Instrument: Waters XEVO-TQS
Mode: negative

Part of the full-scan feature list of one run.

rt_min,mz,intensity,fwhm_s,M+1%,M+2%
12.74,297.754,2.0e6,40,-,-
12.74,241.162,2.0e6,45,-,-
12.78,256.975,2.5e6,18,-,-
12.78,299.098,2.3e6,71,-,-
12.78,313.054,2.2e6,16,-,-
12.78,264.913,1.8e6,26,-,-
12.82,146.539,2.7e6,58,-,-
12.82,299.034,2.3e6,24,-,-
12.82,313.310,2.1e6,26,-,-
12.82,118.881,2.0e6,13,-,-
12.82,420.983,2.0e6,47,-,-
12.82,240.906,1.7e6,13,-,-
12.87,296.538,4.6e6,29,-,-
12.87,337.124,2.1e6,18,-,-
12.87,179.703,1.8e6,47,-,-
12.87,365.099,1.6e6,29,-,-
12.96,326.818,2.5e6,111,-,-
12.96,252.877,2.4e6,40,-,-
12.96,340.645,2.2e6,26,-,-
12.96,298.330,2.2e6,40,-,-
12.96,269.330,1.9e6,16,-,-
12.96,226.950,1.9e6,37,-,-
13.00,479.619,3.7e6,37,-,-
13.00,324.449,2.1e6,74,-,-
13.00,227.142,2.0e6,37,-,-
13.04,227.078,1.9e6,42,-,-
13.04,266.769,1.8e6,13,-,-
13.04,297.818,1.8e6,21,-,-
13.04,125.348,1.7e6,21,-,-
13.09,179.511,2.5e6,55,-,-
13.09,298.906,2.4e6,79,-,-
13.09,281.365,2.1e6,18,-,-
13.09,172.916,1.5e6,13,-,-
13.13,421.047,2.2e6,34,-,-
13.13,146.475,2.1e6,40,-,-
13.13,312.990,1.9e6,50,-,-
13.18,269.074,2.5e6,113,-,-
13.18,169.715,2.5e6,29,-,-
13.18,421.176,2.3e6,34,-,-
13.18,399.027,2.1e6,29,-,-
